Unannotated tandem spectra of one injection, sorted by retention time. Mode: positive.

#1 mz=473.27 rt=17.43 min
146.9027; 5 | 183.2324; 5 | 186.8633; 2 | 201.2460; 20 | 205.1133; 2 | 219.1307; 6 | 229.1272; 3 | 249.1917; 11 | 255.1214; 15 | 273.1985; 24 | 279.1175; 3 | 290.2013; 10 | 292.8631; 2 | 297.0356; 5 | 309.1180; 2 | 319.2445; 2 | 329.1190; 2 | 345.0405; 11 | 364.4415; 2 | 368.7853; 2 | 385.1970; 2 | 387.4438; 2 | 391.1431; 5 | 392.8770; 2 | 400.1944; 2 | 401.0999; 28 | 401.6935; 3 | 409.2219; 8 | 426.9649; 2 | 429.0617; 4 | 435.1760; 4 | 436.2796; 12 | 437.1699; 26 | 441.4474; 4 | 454.1669; 6 | 455.1637; 100

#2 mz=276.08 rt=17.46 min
84.0300; 18 | 119.1534; 32 | 120.0000; 4 | 147.0323; 12 | 172.1084; 17 | 181.1986; 24 | 188.1667; 4 | 204.1667; 3 | 216.1109; 21 | 216.9472; 16 | 226.0353; 27 | 230.0995; 24 | 230.9149; 18 | 232.1934; 16 | 234.0829; 79 | 245.9193; 23 | 248.0336; 30 | 249.0833; 3 | 258.0611; 100

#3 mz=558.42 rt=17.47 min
251.2605; 8 | 269.9455; 4 | 297.2971; 2 | 309.1913; 2 | 357.3914; 5 | 358.3220; 5 | 393.3768; 11 | 424.0049; 4 | 431.3290; 5 | 432.3705; 3 | 479.1667; 1 | 483.2143; 2 | 494.7577; 4 | 495.2805; 4 | 497.3197; 5 | 502.9737; 7 | 509.3308; 5 | 513.8829; 8 | 522.3408; 7 | 529.9666; 3 | 540.1603; 31 | 541.1274; 100

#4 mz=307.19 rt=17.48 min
95.0359; 3 | 103.0894; 3 | 108.9457; 2 | 122.9010; 3 | 157.0490; 5 | 168.1156; 2 | 169.0273; 2 | 178.1203; 3 | 179.2003; 4 | 181.2182; 5 | 183.1677; 2 | 190.0922; 3 | 190.8341; 7 | 203.1136; 3 | 205.0135; 5 | 207.2545; 18 | 209.1311; 6 | 222.8691; 2 | 229.1834; 5 | 231.1514; 6 | 235.2833; 2 | 235.9519; 3 | 243.2059; 20 | 247.2816; 8 | 249.1270; 14 | 250.1675; 2 | 251.0357; 4 | 259.0560; 5 | 261.2158; 32 | 262.2244; 12 | 263.2267; 14 | 265.1863; 7 | 266.2660; 4 | 271.0558; 15 | 279.2239; 15 | 289.1257; 100

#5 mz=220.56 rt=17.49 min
94.1177; 12 | 107.9715; 6 | 123.1667; 2 | 125.0260; 5 | 136.0919; 14 | 140.0284; 6 | 149.0808; 13 | 150.0418; 8 | 151.0379; 13 | 159.2061; 4 | 159.9411; 5 | 162.1535; 15 | 163.1667; 2 | 164.1095; 40 | 164.9563; 6 | 173.1174; 7 | 175.2118; 32 | 176.2053; 64 | 177.0677; 28 | 178.1667; 2 | 179.0586; 50 | 184.1667; 1 | 184.9607; 5 | 189.1987; 7 | 191.1667; 3 | 192.1935; 25 | 202.0961; 83 | 203.0302; 100 | 204.1597; 48 | 205.1476; 32

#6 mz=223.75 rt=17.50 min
92.9421; 2 | 100.9737; 1 | 109.1166; 1 | 111.0692; 3 | 121.1195; 2 | 124.0980; 4 | 125.0798; 2 | 135.1141; 1 | 139.9714; 1 | 150.0008; 4 | 150.9586; 2 | 152.8701; 3 | 159.1755; 3 | 161.1086; 5 | 162.9807; 92 | 164.1155; 6 | 164.9043; 18 | 166.0123; 8 | 167.1707; 3 | 171.9489; 1 | 177.1313; 31 | 181.0769; 26 | 182.0640; 9 | 182.9912; 5 | 185.1929; 2 | 187.0773; 5 | 194.8709; 13 | 200.9598; 2 | 205.0550; 100 | 206.0901; 34 | 208.0448; 1

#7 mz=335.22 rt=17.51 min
126.8475; 4 | 138.9979; 5 | 142.9637; 2 | 144.0417; 3 | 159.2094; 1 | 164.9528; 2 | 187.2043; 1 | 195.0560; 7 | 207.1447; 10 | 209.1762; 13 | 211.0262; 2 | 220.2176; 2 | 224.9189; 3 | 231.1050; 6 | 233.2699; 7 | 242.7473; 3 | 247.2449; 5 | 254.1439; 3 | 256.8836; 5 | 261.0459; 12 | 264.8958; 3 | 271.1269; 4 | 273.2940; 8 | 275.1700; 33 | 277.3203; 6 | 279.2947; 6 | 289.1304; 11 | 290.1162; 2 | 291.1711; 3 | 294.2980; 2 | 297.2629; 3 | 299.1742; 26 | 306.8330; 8 | 317.0357; 100 | 317.9451; 11 | 321.2468; 3

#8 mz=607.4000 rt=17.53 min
177.0497; 33 | 259.0473; 14 | 343.2839; 15 | 362.3609; 19 | 371.2434; 31 | 375.2720; 10 | 415.8633; 12 | 433.2205; 26 | 448.3641; 11 | 479.3058; 9 | 487.4502; 49 | 505.3518; 26 | 524.1993; 17 | 531.3351; 14 | 544.4921; 18 | 549.3747; 86 | 557.0306; 20 | 562.0234; 20 | 562.8849; 8 | 571.0218; 77 | 572.0401; 100 | 589.3528; 82

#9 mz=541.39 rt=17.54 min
220.2762; 6 | 233.1160; 11 | 284.3333; 1 | 289.0377; 8 | 290.8501; 21 | 333.0922; 18 | 349.0737; 8 | 355.2962; 7 | 359.2098; 27 | 366.9167; 2 | 369.3924; 16 | 394.2765; 7 | 412.9306; 20 | 429.1984; 8 | 441.2500; 3 | 442.4552; 11 | 445.0838; 10 | 455.7482; 7 | 459.9816; 23 | 461.3186; 17 | 464.9533; 7 | 480.9466; 14 | 481.4546; 8 | 482.9433; 5 | 486.7500; 3 | 495.5646; 22 | 496.4348; 22 | 505.1585; 30 | 506.1553; 38 | 509.5399; 22 | 522.8280; 100 | 523.4182; 47 | 524.3063; 61

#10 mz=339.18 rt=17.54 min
111.1469; 10 | 147.1938; 3 | 159.1626; 7 | 161.0833; 1 | 179.1149; 6 | 183.9572; 4 | 200.8939; 8 | 208.9993; 19 | 214.9830; 10 | 221.2480; 11 | 233.0187; 13 | 250.7766; 3 | 254.0773; 14 | 256.8695; 3 | 258.1129; 17 | 267.1314; 3 | 275.1174; 9 | 288.8333; 1 | 292.8924; 3 | 294.2500; 2 | 295.0775; 6 | 307.3644; 3 | 320.6623; 11 | 321.3078; 100 | 322.2507; 9 | 325.3265; 15

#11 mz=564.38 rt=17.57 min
205.9661; 17 | 247.0526; 13 | 321.9652; 19 | 379.3583; 14 | 389.2875; 49 | 450.8690; 25 | 452.9413; 22 | 483.1168; 19 | 501.0362; 48 | 505.1484; 43 | 506.4627; 12 | 511.2596; 34 | 518.2921; 100 | 519.0665; 27 | 527.6457; 31 | 529.2963; 77 | 546.1169; 80 | 547.3922; 90

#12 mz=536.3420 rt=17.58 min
243.1241; 7 | 274.1585; 12 | 326.8650; 6 | 355.1988; 12 | 362.9287; 11 | 373.1212; 3 | 376.3750; 5 | 386.4015; 11 | 433.1081; 5 | 455.0991; 12 | 457.0880; 8 | 459.1735; 16 | 467.1111; 6 | 469.0344; 7 | 470.9959; 10 | 473.2651; 100 | 474.1637; 41 | 475.2749; 8 | 480.1448; 11 | 486.9533; 8 | 490.8720; 12 | 492.1391; 26 | 492.6965; 11 | 502.0973; 24 | 519.1992; 73 | 519.8694; 14 | 520.5773; 21

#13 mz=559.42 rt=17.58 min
291.0266; 4 | 305.3734; 6 | 362.2453; 10 | 368.3671; 4 | 378.2820; 4 | 431.4788; 11 | 436.0587; 3 | 440.3327; 7 | 447.1940; 11 | 460.3207; 13 | 463.1549; 10 | 475.1422; 10 | 477.9273; 9 | 480.2242; 8 | 484.2793; 5 | 496.9922; 14 | 499.1556; 8 | 505.1738; 34 | 512.6823; 13 | 513.3009; 3 | 515.0973; 15 | 521.6387; 10 | 523.0518; 20 | 529.3765; 5 | 531.0546; 22 | 541.1307; 100 | 541.6438; 8 | 542.1451; 34 | 543.1191; 5

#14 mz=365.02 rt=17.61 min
107.1389; 4 | 124.9849; 21 | 180.1654; 2 | 181.1508; 6 | 202.1962; 8 | 209.0573; 4 | 219.0260; 5 | 220.0374; 25 | 222.9806; 2 | 234.8745; 4 | 237.0626; 5 | 238.0161; 2 | 246.1481; 2 | 247.8797; 5 | 249.0098; 8 | 252.1294; 3 | 275.1644; 5 | 277.1147; 3 | 278.0121; 4 | 283.0892; 4 | 302.2594; 6 | 303.0784; 2 | 305.0600; 5 | 306.9995; 27 | 308.2108; 4 | 319.0858; 28 | 320.3608; 5 | 323.1569; 19 | 328.3210; 2 | 329.0684; 25 | 333.3653; 3 | 334.3192; 3 | 335.3059; 3 | 337.2428; 7 | 346.0216; 11 | 346.9893; 100

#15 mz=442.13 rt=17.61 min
146.8318; 3 | 167.1071; 2 | 169.9524; 3 | 178.9868; 8 | 185.0231; 2 | 189.0293; 3 | 225.0036; 5 | 231.2034; 2 | 276.8429; 6 | 283.0258; 3 | 284.0370; 4 | 287.0292; 4 | 290.8433; 4 | 296.1996; 11 | 309.2650; 6 | 314.0381; 4 | 331.2775; 13 | 344.9477; 5 | 346.2790; 3 | 351.2865; 4 | 361.0720; 5 | 364.1161; 4 | 367.3767; 2 | 379.0285; 63 | 393.3644; 4 | 395.3307; 3 | 396.1472; 27 | 397.0074; 100 | 405.4671; 8 | 406.1412; 7 | 407.0042; 3 | 412.7566; 4 | 414.1999; 4 | 423.1126; 20 | 424.0411; 39 | 425.2166; 20

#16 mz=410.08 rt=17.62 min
118.0467; 3 | 125.0406; 3 | 158.1280; 24 | 204.1265; 4 | 204.9747; 4 | 228.9984; 11 | 251.2242; 10 | 259.0004; 6 | 282.3483; 11 | 285.2789; 10 | 286.1097; 6 | 287.3379; 12 | 301.2833; 12 | 314.0900; 13 | 324.0359; 10 | 327.0271; 4 | 328.1994; 3 | 346.1171; 16 | 347.0786; 32 | 348.0486; 5 | 350.2922; 7 | 351.2393; 8 | 353.8997; 12 | 357.2251; 4 | 364.0761; 25 | 365.1223; 100 | 367.1099; 5 | 373.0920; 41 | 374.0649; 15 | 375.0345; 3 | 382.2247; 12 | 390.8892; 11 | 391.4435; 22 | 392.2010; 47 | 393.0536; 38 | 394.9721; 4

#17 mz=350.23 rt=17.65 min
124.0437; 3 | 151.0022; 15 | 158.1234; 2 | 159.9497; 3 | 167.7931; 4 | 174.1991; 10 | 174.9421; 6 | 176.1128; 6 | 178.9686; 10 | 189.0808; 10 | 204.1086; 5 | 206.0928; 13 | 222.9167; 2 | 227.0354; 5 | 234.9622; 4 | 237.1921; 7 | 242.2349; 8 | 246.2556; 8 | 248.2500; 2 | 264.1130; 6 | 276.2457; 4 | 287.0186; 95 | 291.0368; 13 | 296.1942; 7 | 303.2217; 8 | 305.0114; 40 | 313.9224; 7 | 315.0439; 19 | 317.9876; 14 | 320.9642; 4 | 322.3271; 8 | 322.9585; 2 | 330.9479; 9 | 332.1661; 100 | 333.0476; 72 | 338.4127; 16

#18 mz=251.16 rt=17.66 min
109.0863; 3 | 113.0319; 2 | 119.0326; 1 | 123.9719; 1 | 125.0805; 2 | 148.9798; 2 | 153.9521; 1 | 155.0807; 2 | 157.0339; 2 | 163.1508; 3 | 176.9869; 10 | 178.9601; 8 | 187.0090; 7 | 191.2226; 3 | 195.0839; 5 | 201.0867; 10 | 204.1609; 2 | 205.1797; 9 | 207.1857; 10 | 208.1714; 2 | 215.0998; 14 | 223.1350; 7 | 233.0718; 100 | 234.0765; 7

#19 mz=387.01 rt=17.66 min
187.1077; 4 | 207.2055; 5 | 219.0833; 2 | 237.1644; 10 | 242.1701; 7 | 259.0182; 25 | 260.8016; 4 | 279.0383; 5 | 287.2830; 21 | 291.0884; 7 | 295.0465; 9 | 307.3490; 11 | 318.0973; 10 | 322.1128; 3 | 322.7522; 14 | 323.3604; 12 | 324.2178; 3 | 325.0757; 9 | 327.2155; 12 | 340.9523; 13 | 342.0719; 7 | 351.1806; 13 | 354.8662; 6 | 358.1317; 4 | 359.1667; 2 | 368.1071; 14 | 368.7521; 2 | 369.2530; 100

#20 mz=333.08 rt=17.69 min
141.9973; 4 | 159.1120; 3 | 167.1672; 3 | 171.1654; 4 | 173.1871; 3 | 183.1781; 3 | 191.0951; 3 | 207.1465; 5 | 220.9080; 2 | 229.2675; 5 | 232.8996; 3 | 240.9942; 5 | 255.1695; 3 | 259.1792; 3 | 269.3271; 7 | 271.2532; 6 | 273.2489; 5 | 275.0656; 5 | 282.1514; 3 | 287.0228; 16 | 289.0686; 7 | 290.1720; 4 | 297.2468; 21 | 301.3132; 3 | 303.1207; 4 | 305.0970; 3 | 314.2857; 17 | 315.1629; 100

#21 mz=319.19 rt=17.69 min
95.1315; 1 | 105.0300; 1 | 119.0527; 8 | 121.1649; 4 | 137.0741; 6 | 142.9909; 4 | 149.0090; 5 | 151.0977; 4 | 187.2012; 3 | 189.0369; 15 | 197.1332; 2 | 198.0284; 3 | 201.1579; 5 | 203.1770; 4 | 208.2152; 6 | 211.0052; 6 | 218.1233; 2 | 227.1808; 6 | 229.0097; 4 | 230.8508; 6 | 237.2782; 2 | 240.9774; 3 | 245.0286; 4 | 254.9900; 6 | 259.2133; 7 | 259.9991; 3 | 261.2920; 10 | 262.7477; 11 | 265.2776; 2 | 273.2009; 21 | 274.8338; 14 | 277.1132; 5 | 283.3095; 19 | 286.8893; 6 | 291.0722; 6 | 301.0829; 100

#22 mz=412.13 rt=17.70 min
216.2500; 2 | 233.2474; 10 | 243.0434; 9 | 263.0012; 14 | 272.2549; 10 | 281.2248; 16 | 290.9181; 55 | 293.2052; 7 | 296.1779; 14 | 330.4101; 28 | 331.1924; 5 | 336.0394; 14 | 346.9167; 2 | 348.1957; 46 | 348.7524; 100 | 349.3012; 84 | 365.2942; 22 | 366.2354; 67 | 366.9051; 52 | 368.2889; 9 | 375.4521; 5 | 380.9197; 8 | 382.2985; 27 | 385.3409; 14 | 393.3237; 13 | 394.1787; 11 | 395.1912; 88 | 398.2776; 11

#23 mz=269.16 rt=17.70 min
119.1128; 2 | 139.0551; 1 | 141.9892; 2 | 143.1623; 3 | 145.1164; 2 | 165.1426; 13 | 166.9903; 8 | 171.0263; 8 | 175.0621; 3 | 185.1731; 2 | 189.0652; 3 | 194.9915; 3 | 197.2087; 2 | 201.1326; 14 | 207.1700; 9 | 210.9321; 9 | 212.9721; 4 | 219.2204; 13 | 220.0172; 5 | 221.2587; 8 | 223.2017; 10 | 224.2863; 2 | 225.1601; 5 | 226.1987; 4 | 226.9647; 5 | 233.0710; 6 | 234.0284; 2 | 250.9834; 100 | 252.1139; 5

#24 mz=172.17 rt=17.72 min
60.0142; 3 | 115.9426; 30 | 126.0060; 2 | 130.0302; 100 | 144.0956; 3 | 157.0867; 2

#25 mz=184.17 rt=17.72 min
55.9075; 4 | 56.9489; 1 | 86.0492; 1 | 100.0635; 4 | 107.1328; 1 | 109.9427; 6 | 112.0302; 100 | 124.1647; 10 | 128.1206; 13 | 138.0326; 2 | 142.0754; 6 | 142.8675; 2 | 166.0252; 31

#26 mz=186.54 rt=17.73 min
70.0374; 2 | 99.1106; 5 | 100.1280; 15 | 108.0531; 13 | 108.9620; 2 | 114.0928; 7 | 116.0491; 10 | 125.0392; 3 | 126.1141; 11 | 127.1504; 12 | 138.0371; 4 | 139.9603; 3 | 142.0813; 14 | 143.0553; 3 | 145.1714; 12 | 168.0696; 100 | 168.9138; 13 | 170.1199; 6 | 171.1481; 6 | 171.8333; 1

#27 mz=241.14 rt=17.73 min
106.9500; 2 | 113.1542; 2 | 116.9015; 3 | 121.1467; 6 | 135.1318; 18 | 143.0539; 4 | 150.1264; 2 | 180.9789; 14 | 185.0754; 3 | 187.2228; 1 | 194.0326; 4 | 195.1281; 8 | 196.1298; 5 | 199.0683; 5 | 204.9811; 25 | 209.1241; 2 | 212.2388; 2 | 213.1617; 5 | 220.0920; 4 | 223.0145; 100 | 224.1601; 6 | 226.0741; 3

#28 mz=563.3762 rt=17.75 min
265.8327; 6 | 281.8792; 5 | 307.1972; 5 | 313.2770; 3 | 315.2570; 6 | 327.3683; 7 | 353.1261; 3 | 353.9015; 6 | 359.2490; 5 | 391.2425; 8 | 416.3847; 8 | 417.1107; 5 | 425.2725; 4 | 427.4405; 18 | 435.1234; 3 | 446.9811; 7 | 484.1077; 3 | 485.0379; 3 | 501.5455; 3 | 503.2874; 8 | 505.6176; 8 | 518.1762; 7 | 527.3771; 2 | 533.0323; 2 | 535.5253; 5 | 536.2198; 9 | 545.2017; 100 | 546.2075; 2 | 546.8019; 3

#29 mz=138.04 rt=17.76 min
82.0181; 100 | 96.0762; 45 | 119.9155; 53 | 121.0641; 99 | 123.1110; 59

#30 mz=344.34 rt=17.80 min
164.1920; 1 | 172.1068; 100 | 173.0393; 69 | 217.1853; 2 | 232.2504; 1 | 248.1155; 1 | 256.8734; 2 | 268.2371; 3 | 273.1096; 1 | 282.1476; 6 | 284.1345; 4 | 286.9203; 5 | 298.3000; 3 | 299.1657; 10 | 300.9655; 3 | 302.6891; 3 | 317.2114; 1 | 326.0524; 8 | 327.1555; 3

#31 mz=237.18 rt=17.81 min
123.1631; 4 | 135.1261; 12 | 137.0002; 4 | 141.0676; 3 | 150.0828; 3 | 153.0856; 2 | 161.1507; 5 | 163.0194; 12 | 165.0971; 9 | 177.1292; 9 | 181.0425; 1 | 191.0052; 12 | 192.9744; 5 | 194.2339; 3 | 194.9853; 4 | 201.0990; 14 | 209.0518; 6 | 219.0078; 100 | 222.1176; 2

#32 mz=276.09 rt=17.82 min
106.8832; 4 | 124.1276; 3 | 140.1136; 5 | 160.0969; 25 | 166.1285; 6 | 177.0579; 21 | 177.8640; 11 | 189.9878; 11 | 191.1616; 6 | 192.1145; 4 | 202.0000; 2 | 206.1107; 4 | 216.1131; 8 | 220.2216; 22 | 225.1667; 2 | 230.0421; 6 | 231.2593; 8 | 234.1667; 2 | 240.1586; 11 | 241.2283; 16 | 244.2023; 10 | 257.2749; 5 | 258.1711; 100

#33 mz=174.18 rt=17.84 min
59.9787; 3 | 74.9914; 3 | 116.0024; 6 | 117.1127; 24 | 118.1203; 54 | 130.0171; 43 | 131.0355; 76 | 132.1140; 100 | 156.0543; 8 | 156.8746; 3

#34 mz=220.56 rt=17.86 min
82.0259; 6 | 118.9283; 14 | 123.9167; 4 | 133.0105; 15 | 135.8586; 7 | 142.0485; 5 | 145.0834; 8 | 148.1253; 5 | 149.0414; 9 | 161.1964; 19 | 164.1902; 6 | 165.0740; 9 | 177.0965; 16 | 179.1899; 21 | 187.0344; 13 | 189.1644; 9 | 193.1951; 10 | 193.9564; 13 | 202.1514; 18 | 203.0376; 100 | 206.1113; 6

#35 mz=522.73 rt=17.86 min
241.0259; 15 | 269.2044; 7 | 293.7500; 2 | 331.4060; 7 | 347.2884; 9 | 376.2101; 4 | 391.1635; 11 | 394.2321; 29 | 395.2892; 31 | 409.4167; 1 | 411.1684; 13 | 413.2592; 10 | 449.2746; 5 | 454.3606; 17 | 457.2841; 13 | 458.8874; 18 | 461.1076; 4 | 470.4800; 27 | 476.3565; 4 | 477.4167; 2 | 478.0691; 26 | 480.4182; 11 | 485.1571; 17 | 486.3084; 24 | 487.0585; 28 | 504.1171; 28 | 504.9841; 100

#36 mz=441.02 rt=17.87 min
153.0392; 10 | 199.2500; 2 | 235.2823; 8 | 241.2793; 16 | 270.1674; 7 | 275.2144; 17 | 286.1136; 10 | 297.3333; 2 | 314.2262; 11 | 325.0911; 10 | 333.2773; 7 | 336.2029; 6 | 341.3770; 21 | 350.1663; 8 | 378.9321; 24 | 383.1667; 2 | 395.1133; 6 | 397.9099; 78 | 405.1420; 67 | 406.4167; 3 | 411.2779; 8 | 422.4179; 23 | 423.2042; 100

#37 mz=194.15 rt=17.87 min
120.0908; 19 | 134.9051; 27 | 153.1239; 25 | 166.0366; 38 | 176.0184; 46 | 177.0833; 4 | 180.9492; 15 | 185.2399; 100

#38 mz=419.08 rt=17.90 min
170.0600; 4 | 184.9148; 4 | 219.0148; 2 | 257.9550; 5 | 260.0965; 2 | 265.2295; 3 | 278.1151; 3 | 291.2387; 15 | 299.3231; 2 | 311.1695; 4 | 323.0244; 5 | 326.8634; 5 | 335.3472; 2 | 343.3478; 3 | 355.0681; 4 | 357.0100; 5 | 360.1497; 5 | 362.0061; 2 | 363.3671; 4 | 365.1469; 4 | 370.2763; 6 | 372.0703; 7 | 373.1440; 17 | 374.1731; 2 | 375.2945; 4 | 376.4479; 3 | 382.2681; 3 | 383.1301; 6 | 389.1976; 20 | 390.2847; 2 | 391.2904; 2 | 400.1629; 12 | 401.1541; 41 | 403.2737; 9 | 404.1153; 100 | 405.1679; 13

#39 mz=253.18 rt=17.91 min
107.1061; 4 | 119.0947; 4 | 123.0107; 6 | 127.0577; 5 | 133.1097; 2 | 149.0324; 2 | 154.1985; 3 | 179.9532; 7 | 183.2089; 4 | 189.1625; 3 | 191.0708; 11 | 193.0920; 6 | 197.1494; 4 | 202.9558; 2 | 207.0691; 18 | 210.9957; 13 | 217.0919; 6 | 220.9077; 3 | 235.1612; 100 | 240.8147; 5

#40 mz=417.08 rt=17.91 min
182.9387; 3 | 203.1572; 2 | 206.1370; 3 | 245.0277; 1 | 247.0392; 1 | 253.0421; 1 | 269.1113; 1 | 272.1315; 3 | 274.2633; 3 | 289.1555; 4 | 290.3111; 2 | 295.1137; 2 | 297.1171; 1 | 301.2853; 2 | 304.1278; 1 | 314.7802; 1 | 323.2950; 3 | 353.1195; 1 | 356.2969; 2 | 357.0265; 5 | 362.1632; 2 | 371.1336; 1 | 372.1487; 4 | 372.7271; 5 | 374.2614; 3 | 381.4528; 4 | 387.0422; 6 | 388.3269; 5 | 390.0325; 3 | 398.1506; 7 | 399.1840; 30 | 400.2220; 2 | 401.1211; 6 | 402.0696; 100 | 403.1589; 31

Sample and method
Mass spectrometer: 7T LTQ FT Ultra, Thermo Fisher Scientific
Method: reverse phase LC, positive ESI, FT-ICR
Run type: pooled QC
Dataset: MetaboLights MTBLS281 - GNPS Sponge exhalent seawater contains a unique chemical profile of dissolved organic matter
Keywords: Coral reef sea water
Repository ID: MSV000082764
